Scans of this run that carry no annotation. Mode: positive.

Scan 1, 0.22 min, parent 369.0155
191.077, 100 | 200.039, 33 | 177.061, 32 | 177.023, 17 | 221.084, 12 | 191.041, 11 | 203.069, 9 | 331.161, 8
120.002, 7 | 323.153, 7 | 164.032, 7 | 220.063, 6 | 271.056, 6

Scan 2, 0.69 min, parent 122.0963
105.070, 100 | 105.045, 70 | 103.054, 58 | 95.049, 26 | 79.055, 26 | 77.039, 21 | 106.072, 14 | 104.059, 6
106.047, 4

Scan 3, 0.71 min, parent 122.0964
105.070, 100 | 105.045, 69 | 103.054, 64 | 95.049, 28 | 79.055, 27 | 77.039, 27 | 106.048, 10 | 104.058, 7
106.070, 5 | 80.059, 4

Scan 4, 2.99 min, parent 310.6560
136.075, 100 | 233.091, 40 | 278.116, 12 | 119.051, 10 | 188.076, 10 | 70.067, 10 | 261.083, 9 | 250.119, 9
130.049, 8 | 137.079, 7 | 191.077, 7 | 147.076, 6 | 84.042, 6 | 244.127, 6 | 234.102, 5 | 121.062, 5
91.055, 4 | 125.069, 4 | 167.041, 4 | 147.031, 4

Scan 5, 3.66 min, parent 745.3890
230.113, 100 | 745.386, 41 | 516.283, 40 | 488.286, 30 | 240.171, 23 | 183.149, 21 | 369.214, 17 | 155.081, 14
498.270, 14 | 231.115, 12 | 497.272, 12 | 288.135, 11 | 341.219, 11 | 268.166, 11 | 489.286, 10 | 403.199, 9
517.284, 9 | 120.078, 8 | 317.185, 7 | 306.149, 6 | 240.096, 6 | 256.126, 6

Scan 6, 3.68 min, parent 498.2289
467.229, 100 | 447.705, 99 | 498.229, 79 | 448.207, 57 | 467.729, 55 | 399.181, 36 | 424.703, 22 | 468.230, 20
448.708, 18 | 399.683, 17 | 390.177, 16 | 439.197, 16 | 181.097, 15 | 438.701, 15 | 327.652, 15 | 425.203, 12
489.225, 12 | 458.715, 10 | 209.092, 10 | 476.212, 9 | 390.672, 9 | 411.715, 9

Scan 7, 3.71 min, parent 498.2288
498.227, 100 | 447.706, 98 | 467.228, 92 | 467.729, 76 | 448.207, 73 | 399.178, 37 | 390.174, 29 | 399.678, 28
424.702, 24 | 425.201, 23 | 448.710, 21 | 468.231, 20 | 181.096, 20 | 489.724, 19 | 363.188, 18 | 209.094, 14
489.225, 14 | 439.198, 13 | 458.715, 11 | 476.721, 11 | 279.137, 11 | 476.217, 11

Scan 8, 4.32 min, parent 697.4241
356.193, 100 | 243.109, 74 | 469.278, 40 | 229.155, 33 | 338.183, 19 | 339.169, 19 | 311.171, 18 | 357.196, 18
225.098, 13 | 328.197, 13 | 697.426, 13 | 451.267, 12 | 226.082, 11 | 470.281, 11 | 342.236, 10 | 244.111, 9
198.088, 8 | 452.253, 7 | 441.282, 6 | 86.097, 6 | 101.072, 5 | 424.256, 5

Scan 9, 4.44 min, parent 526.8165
342.202, 100 | 183.149, 78 | 404.727, 74 | 155.081, 64 | 390.729, 61 | 342.705, 51 | 405.229, 50 | 410.251, 45
70.066, 40 | 211.144, 38 | 391.231, 37 | 127.086, 34 | 467.271, 33 | 240.158, 26 | 342.237, 26 | 313.695, 26
331.192, 21 | 356.200, 20 | 382.258, 18 | 229.132, 15 | 356.702, 15 | 245.187, 14

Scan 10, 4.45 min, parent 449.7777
430.255, 100 | 183.150, 30 | 214.130, 27 | 413.228, 26 | 431.258, 25 | 231.171, 20 | 86.097, 18 | 441.224, 14
169.111, 14 | 70.067, 13 | 197.104, 10 | 278.154, 10 | 155.082, 10 | 157.108, 8 | 142.098, 8 | 156.093, 8
112.089, 6 | 217.135, 6 | 216.135, 6 | 120.082, 6 | 414.234, 6 | 215.134, 6

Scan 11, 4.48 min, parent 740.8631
263.139, 100 | 226.154, 29 | 233.096, 19 | 264.142, 19 | 714.377, 18 | 217.134, 13 | 245.127, 13 | 185.093, 13
326.171, 10 | 610.833, 10 | 120.080, 9 | 611.325, 9 | 166.088, 8 | 261.093, 7 | 633.339, 7 | 389.213, 7
715.384, 7 | 209.089, 7 | 167.080, 6 | 686.392, 6 | 588.306, 6 | 585.337, 6

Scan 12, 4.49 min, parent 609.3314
230.113, 100 | 213.161, 24 | 136.077, 22 | 185.163, 14 | 217.135, 13 | 183.149, 12 | 403.198, 12 | 213.083, 11
70.067, 10 | 346.173, 10 | 245.128, 9 | 231.116, 9 | 341.218, 8 | 155.082, 7 | 120.080, 7 | 232.118, 7
133.059, 6 | 586.340, 6 | 500.255, 6 | 256.128, 6 | 585.347, 5 | 538.262, 5

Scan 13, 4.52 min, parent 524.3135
136.076, 100 | 249.160, 26 | 258.108, 11 | 86.097, 10 | 137.079, 10 | 401.287, 9 | 288.203, 9 | 371.194, 8
271.177, 8 | 277.153, 7 | 240.097, 7 | 514.371, 6 | 250.163, 5 | 253.166, 4 | 129.066, 4 | 214.156, 3
119.048, 3 | 353.182, 3

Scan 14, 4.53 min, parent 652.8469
230.114, 100 | 201.124, 29 | 300.189, 27 | 173.129, 18 | 213.087, 13 | 231.116, 13 | 613.332, 11 | 346.177, 10
245.131, 9 | 133.062, 9 | 183.151, 8 | 403.194, 7 | 585.338, 7 | 500.252, 7 | 70.066, 5 | 136.078, 5
256.131, 5 | 217.133, 5 | 301.197, 5 | 341.217, 4 | 235.144, 4 | 202.127, 4

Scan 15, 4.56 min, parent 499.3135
265.166, 100 | 327.689, 74 | 239.149, 71 | 231.170, 53 | 313.693, 47 | 328.190, 45 | 314.195, 38 | 86.097, 36
183.146, 35 | 70.066, 34 | 313.201, 34 | 256.177, 27 | 296.170, 24 | 286.105, 24 | 240.156, 21 | 155.083, 20
302.149, 19 | 118.085, 15 | 274.153, 14 | 322.148, 14 | 248.090, 14 | 413.233, 14

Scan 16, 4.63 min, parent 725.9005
245.113, 100 | 583.321, 30 | 296.197, 21 | 624.376, 16 | 606.360, 12 | 197.128, 11 | 246.116, 11 | 584.330, 10
455.269, 10 | 230.114, 9 | 525.302, 8 | 507.293, 7 | 508.278, 7 | 70.066, 7 | 625.374, 7 | 395.266, 7
607.360, 7 | 355.160, 6 | 342.180, 6 | 169.134, 6 | 409.210, 6 | 555.329, 6

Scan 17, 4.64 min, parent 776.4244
245.113, 100 | 583.323, 42 | 725.416, 21 | 296.197, 21 | 230.114, 20 | 246.116, 14 | 455.264, 13 | 584.326, 12
331.160, 12 | 626.354, 12 | 707.410, 11 | 197.126, 11 | 342.181, 10 | 169.135, 8 | 708.405, 7 | 496.308, 7
298.177, 6 | 472.298, 6 | 395.262, 6 | 624.364, 6 | 627.354, 6 | 355.158, 6

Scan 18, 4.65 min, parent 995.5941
698.388, 100 | 995.598, 50 | 699.386, 34 | 766.446, 33 | 583.326, 28 | 453.245, 24 | 653.362, 23 | 880.529, 23
566.333, 23 | 752.470, 23 | 340.162, 14 | 749.428, 14 | 748.433, 13 | 767.445, 13 | 455.267, 12 | 881.531, 12
342.182, 11 | 700.389, 11 | 226.122, 11 | 654.370, 11 | 794.478, 10 | 753.474, 9

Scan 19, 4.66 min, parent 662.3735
245.114, 100 | 622.027, 53 | 496.312, 29 | 397.247, 26 | 298.179, 20 | 583.325, 17 | 342.181, 14 | 455.268, 11
199.109, 11 | 246.115, 10 | 427.274, 8 | 497.314, 8 | 345.714, 8 | 472.288, 7 | 355.161, 7 | 197.132, 7
369.252, 7 | 593.366, 6 | 86.098, 6 | 584.333, 6 | 346.215, 6 | 555.328, 6

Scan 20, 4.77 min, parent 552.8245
193.097, 100 | 136.075, 84 | 288.205, 31 | 221.092, 27 | 86.097, 24 | 401.289, 20 | 514.373, 18 | 271.176, 17
371.193, 17 | 240.097, 13 | 215.137, 13 | 258.111, 12 | 529.348, 11 | 253.168, 11 | 243.133, 10 | 249.158, 9
334.186, 8 | 129.065, 8 | 175.119, 7 | 214.152, 7 | 137.081, 7 | 366.249, 6

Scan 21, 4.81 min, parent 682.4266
231.170, 100 | 185.165, 82 | 510.802, 67 | 213.161, 60 | 511.301, 56 | 404.729, 45 | 211.144, 43 | 567.345, 42
183.150, 38 | 441.307, 36 | 462.281, 34 | 567.842, 32 | 623.886, 32 | 86.097, 30 | 624.386, 26 | 448.275, 25
553.343, 24 | 461.272, 24 | 622.031, 23 | 517.812, 23 | 511.804, 20 | 405.231, 19

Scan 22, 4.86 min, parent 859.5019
859.504, 100 | 258.108, 70 | 169.133, 62 | 230.114, 57 | 197.127, 44 | 730.948, 43 | 851.002, 42 | 437.207, 39
231.169, 36 | 441.308, 36 | 731.453, 35 | 850.498, 32 | 567.313, 28 | 731.962, 28 | 211.144, 28 | 240.098, 28
338.136, 27 | 616.372, 25 | 851.499, 23 | 409.208, 22 | 241.082, 22 | 615.870, 22

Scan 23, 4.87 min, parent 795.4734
795.473, 100 | 231.170, 65 | 280.166, 57 | 441.307, 54 | 326.171, 49 | 199.108, 41 | 209.092, 40 | 211.145, 37
439.253, 34 | 227.104, 33 | 183.149, 33 | 393.249, 32 | 421.248, 30 | 86.097, 29 | 308.161, 28 | 680.392, 23
566.316, 23 | 478.268, 23 | 680.892, 20 | 197.129, 20 | 736.932, 19 | 737.433, 19

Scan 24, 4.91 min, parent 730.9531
169.134, 100 | 197.128, 61 | 730.951, 39 | 615.873, 29 | 559.331, 24 | 310.212, 22 | 616.370, 20 | 511.305, 19
211.145, 18 | 510.804, 18 | 231.170, 18 | 672.411, 15 | 183.151, 14 | 559.831, 13 | 672.915, 12 | 170.137, 11
616.870, 11 | 367.235, 10 | 441.304, 10 | 601.875, 9 | 198.131, 9 | 70.067, 8

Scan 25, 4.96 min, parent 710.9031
227.102, 100 | 686.438, 49 | 326.172, 47 | 199.107, 40 | 491.250, 28 | 265.154, 26 | 687.432, 26 | 228.108, 18
615.402, 17 | 166.085, 17 | 707.871, 17 | 707.370, 16 | 492.247, 16 | 245.129, 15 | 120.083, 13 | 392.250, 11
578.821, 11 | 136.076, 10 | 217.131, 10 | 298.182, 10 | 270.191, 10 | 587.411, 9

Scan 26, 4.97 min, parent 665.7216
622.029, 100 | 231.171, 16 | 136.074, 15 | 249.159, 14 | 229.155, 12 | 623.021, 10 | 70.066, 10 | 405.208, 10
86.096, 8 | 534.252, 6 | 277.154, 6 | 292.135, 5 | 169.131, 5 | 258.105, 5 | 230.157, 5 | 535.259, 5
183.147, 4 | 250.164, 4 | 421.177, 4 | 437.215, 3 | 506.253, 3 | 278.155, 3

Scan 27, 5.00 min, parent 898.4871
725.419, 100 | 583.325, 82 | 489.239, 80 | 227.103, 56 | 726.421, 43 | 230.114, 38 | 707.409, 35 | 331.160, 34
296.196, 34 | 626.351, 32 | 340.187, 31 | 395.264, 24 | 490.243, 24 | 708.410, 24 | 584.327, 23 | 455.267, 22
263.143, 21 | 197.129, 18 | 527.281, 17 | 608.340, 16 | 496.315, 16 | 397.244, 16

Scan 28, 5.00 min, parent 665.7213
622.028, 100 | 623.033, 15 | 136.077, 13 | 231.169, 11 | 249.163, 11 | 258.112, 8 | 277.158, 8 | 86.098, 7
405.209, 6 | 229.154, 6 | 169.134, 6 | 534.259, 5 | 101.072, 4 | 535.768, 4 | 137.082, 3 | 170.129, 3
539.996, 3

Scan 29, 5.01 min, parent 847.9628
489.238, 100 | 227.103, 87 | 624.372, 81 | 583.325, 74 | 296.197, 54 | 340.188, 42 | 525.302, 39 | 395.266, 38
606.362, 32 | 625.375, 31 | 490.240, 31 | 584.326, 29 | 263.143, 28 | 197.128, 26 | 455.264, 23 | 199.108, 22
508.275, 22 | 409.208, 20 | 607.357, 18 | 809.417, 18 | 426.234, 18 | 230.114, 18

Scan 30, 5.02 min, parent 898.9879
725.424, 100 | 489.239, 76 | 583.325, 73 | 227.100, 70 | 296.198, 56 | 230.113, 48 | 707.401, 48 | 331.164, 41
197.127, 38 | 395.267, 36 | 726.427, 35 | 626.350, 35 | 708.414, 35 | 340.186, 29 | 263.144, 28 | 455.263, 25
342.181, 24 | 430.230, 23 | 490.243, 22 | 608.342, 22 | 584.327, 21 | 397.245, 20

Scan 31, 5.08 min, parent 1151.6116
735.374, 100 | 1151.609, 98 | 491.249, 73 | 736.376, 37 | 806.409, 35 | 661.370, 27 | 492.255, 26 | 346.214, 24
417.249, 24 | 227.105, 22 | 570.292, 22 | 326.168, 17 | 247.143, 13 | 217.132, 11 | 471.220, 11 | 737.384, 11
987.541, 10 | 986.539, 10 | 296.198, 9 | 395.268, 9 | 633.375, 9 | 807.410, 9

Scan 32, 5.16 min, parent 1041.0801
229.155, 100 | 340.162, 21 | 342.237, 17 | 875.466, 13 | 869.966, 13 | 230.157, 12 | 566.329, 11 | 453.247, 11
738.896, 10 | 870.466, 8 | 613.338, 8 | 751.375, 7 | 226.118, 7 | 864.449, 6 | 739.397, 6 | 876.470, 6
794.478, 5 | 813.915, 5 | 739.896, 5 | 977.542, 5 | 926.505, 5 | 813.417, 5

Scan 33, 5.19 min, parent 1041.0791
229.154, 100 | 340.161, 21 | 342.238, 15 | 875.467, 13 | 870.461, 12 | 230.158, 12 | 613.333, 12 | 869.960, 11
453.246, 11 | 876.468, 10 | 566.328, 10 | 226.119, 8 | 738.892, 7 | 870.961, 7 | 927.002, 6 | 977.543, 6
813.418, 6 | 739.395, 6 | 211.142, 6 | 183.150, 5 | 425.253, 5 | 312.172, 5

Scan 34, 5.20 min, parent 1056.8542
169.133, 100 | 730.952, 99 | 197.128, 94 | 231.170, 90 | 136.076, 90 | 310.212, 88 | 441.308, 87 | 731.453, 85
921.840, 74 | 922.174, 64 | 213.159, 62 | 921.513, 61 | 185.165, 54 | 292.129, 54 | 421.171, 52 | 258.108, 45
922.511, 45 | 731.955, 41 | 120.081, 41 | 86.097, 40 | 744.093, 38 | 781.785, 38

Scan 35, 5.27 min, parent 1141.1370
229.155, 100 | 588.328, 38 | 661.864, 33 | 718.406, 32 | 985.533, 31 | 441.309, 29 | 985.032, 27 | 588.832, 25
718.909, 25 | 766.423, 25 | 662.363, 24 | 300.192, 21 | 775.452, 21 | 774.947, 20 | 342.239, 19 | 730.953, 19
731.453, 18 | 340.161, 18 | 986.032, 18 | 503.275, 16 | 453.247, 15 | 421.174, 14

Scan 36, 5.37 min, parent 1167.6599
245.115, 100 | 583.324, 80 | 340.160, 59 | 300.192, 52 | 541.299, 50 | 827.437, 44 | 840.487, 39 | 840.985, 31
296.195, 31 | 226.119, 31 | 453.246, 30 | 935.556, 29 | 566.326, 26 | 1037.608, 24 | 584.330, 24 | 183.150, 23
312.165, 23 | 471.333, 22 | 841.490, 21 | 613.333, 20 | 201.123, 20 | 455.262, 20

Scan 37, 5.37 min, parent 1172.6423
245.113, 100 | 583.326, 49 | 827.429, 31 | 340.162, 23 | 541.297, 22 | 584.328, 18 | 489.241, 17 | 820.428, 15
455.265, 14 | 820.932, 13 | 1071.556, 13 | 296.197, 12 | 211.143, 11 | 566.334, 11 | 395.260, 11 | 840.985, 11
246.118, 11 | 300.189, 10 | 936.556, 10 | 828.435, 10 | 197.127, 10 | 840.468, 10

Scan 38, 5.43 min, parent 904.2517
245.114, 100 | 583.324, 42 | 827.439, 23 | 211.143, 22 | 226.117, 20 | 183.150, 19 | 340.159, 19 | 197.128, 18
246.118, 17 | 455.266, 17 | 584.327, 17 | 453.247, 15 | 136.076, 15 | 169.132, 15 | 395.231, 14 | 342.182, 14
541.300, 13 | 566.330, 13 | 613.333, 12 | 120.082, 12 | 101.073, 11 | 472.292, 11

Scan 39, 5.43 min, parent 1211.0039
245.114, 100 | 583.324, 41 | 827.429, 31 | 584.323, 16 | 828.434, 15 | 246.115, 13 | 455.268, 12 | 875.463, 12
541.295, 9 | 355.161, 8 | 373.171, 8 | 296.196, 8 | 342.181, 7 | 869.967, 7 | 935.548, 7 | 926.501, 6
876.464, 6 | 453.243, 6 | 613.335, 6 | 585.336, 6 | 395.267, 6 | 136.075, 6

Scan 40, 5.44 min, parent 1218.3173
245.113, 100 | 583.324, 29 | 827.432, 26 | 246.116, 14 | 584.328, 14 | 455.264, 13 | 828.434, 12 | 613.339, 11
541.294, 10 | 340.161, 9 | 183.151, 9 | 875.471, 9 | 346.175, 8 | 1171.154, 8 | 263.140, 8 | 533.307, 7
373.176, 7 | 876.468, 7 | 526.272, 7 | 1130.932, 7 | 555.332, 6 | 323.169, 6

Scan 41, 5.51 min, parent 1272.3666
245.113, 100 | 583.324, 47 | 827.428, 39 | 455.267, 20 | 828.434, 19 | 584.327, 19 | 246.114, 10 | 373.172, 9
300.192, 9 | 541.302, 9 | 1151.692, 9 | 936.555, 9 | 340.161, 8 | 1075.589, 8 | 533.310, 8 | 929.491, 7
395.229, 7 | 197.130, 7 | 183.149, 6 | 211.143, 6 | 977.576, 6 | 673.337, 6

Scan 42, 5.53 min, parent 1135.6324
776.432, 100 | 776.935, 92 | 777.434, 49 | 300.193, 46 | 343.234, 45 | 296.198, 44 | 226.154, 37 | 340.161, 28
197.127, 28 | 201.126, 26 | 120.081, 23 | 935.549, 22 | 541.297, 22 | 970.523, 21 | 523.285, 18 | 566.336, 18
463.248, 18 | 613.332, 18 | 226.118, 17 | 453.249, 16 | 183.149, 16 | 169.133, 16

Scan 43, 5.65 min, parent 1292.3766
489.236, 100 | 583.327, 53 | 227.104, 32 | 340.186, 32 | 1071.550, 28 | 490.240, 22 | 491.240, 20 | 541.293, 18
263.142, 18 | 584.325, 17 | 1072.549, 17 | 935.556, 13 | 869.963, 12 | 585.336, 12 | 875.470, 12 | 1073.544, 12
455.263, 11 | 613.332, 11 | 331.160, 11 | 395.262, 10 | 197.125, 10 | 617.295, 9

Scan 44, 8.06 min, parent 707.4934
707.492, 100 | 133.092, 2

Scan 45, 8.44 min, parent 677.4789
677.480, 100

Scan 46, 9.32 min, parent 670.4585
670.457, 100 | 667.406, 8 | 622.022, 6 | 668.420, 6 | 283.267, 5

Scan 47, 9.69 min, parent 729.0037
729.003, 100 | 184.076, 8

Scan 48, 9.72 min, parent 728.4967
728.498, 100 | 505.327, 3

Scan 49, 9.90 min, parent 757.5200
757.519, 100 | 175.133, 3 | 755.468, 3

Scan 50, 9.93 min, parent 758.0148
758.021, 100 | 756.509, 5 | 563.374, 5 | 755.462, 4 | 679.454, 3

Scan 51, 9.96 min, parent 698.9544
698.952, 100 | 675.938, 10 | 675.462, 7

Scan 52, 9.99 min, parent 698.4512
698.452, 100 | 591.375, 5 | 675.447, 5 | 87.044, 4

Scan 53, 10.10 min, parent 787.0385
787.038, 100 | 785.524, 5 | 175.133, 3 | 563.383, 3 | 505.332, 3 | 184.073, 3 | 284.814, 3 | 737.517, 3
447.286, 3 | 389.248, 2

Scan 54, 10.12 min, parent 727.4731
727.471, 100 | 704.465, 5 | 704.971, 5

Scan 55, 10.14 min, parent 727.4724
727.472, 100 | 704.470, 4 | 203.127, 4

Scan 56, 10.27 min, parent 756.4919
756.493, 100 | 733.488, 3 | 87.043, 3 | 184.063, 3 | 733.993, 3

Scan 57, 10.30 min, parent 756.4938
756.494, 100 | 733.490, 7 | 417.250, 5 | 733.988, 4 | 87.047, 4

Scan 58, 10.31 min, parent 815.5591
815.561, 100 | 186.123, 3 | 505.332, 3 | 337.106, 3 | 447.287, 3 | 190.904, 3 | 738.505, 3 | 175.135, 2
737.482, 2 | 621.423, 2 | 215.152, 2 | 563.357, 2 | 679.468, 2

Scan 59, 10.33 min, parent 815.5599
815.562, 100 | 505.334, 4 | 621.415, 3 | 389.248, 3 | 679.456, 3 | 447.290, 3 | 737.492, 2 | 117.091, 2
175.134, 2 | 215.148, 2 | 563.370, 2 | 795.537, 1 | 186.123, 1 | 331.205, 1

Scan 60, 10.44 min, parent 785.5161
785.513, 100 | 284.815, 5 | 190.901, 4 | 417.255, 4 | 762.503, 4 | 533.321, 3 | 184.073, 3 | 591.370, 3
765.507, 2 | 475.283, 2

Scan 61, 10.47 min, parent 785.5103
785.513, 100 | 533.338, 7 | 591.372, 5 | 87.047, 3 | 763.520, 3 | 417.247, 3 | 707.454, 3 | 359.216, 3

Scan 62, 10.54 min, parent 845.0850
845.083, 100 | 843.564, 9 | 621.419, 5 | 389.252, 4 | 505.330, 3 | 447.292, 3 | 679.460, 3 | 117.086, 2
843.512, 2 | 186.124, 2 | 175.131, 2 | 675.548, 2 | 233.175, 2 | 564.374, 2 | 843.110, 2 | 738.504, 2

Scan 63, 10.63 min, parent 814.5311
814.534, 100 | 87.045, 5 | 417.246, 4 | 765.499, 4 | 475.290, 4 | 591.369, 3 | 533.327, 3 | 359.204, 3
792.036, 2 | 418.256, 2

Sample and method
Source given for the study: food metagenome
Instrument: maXis
Preparation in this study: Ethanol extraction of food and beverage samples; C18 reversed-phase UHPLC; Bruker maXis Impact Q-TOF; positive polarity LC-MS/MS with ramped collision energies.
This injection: material: food and beverage; extract: ethanol; method: C18 RP-UHPLC, Bruker maXis Impact Q-TOF, positive mode LC-MS/MS
Dataset: Global Foodomics dataset 3500
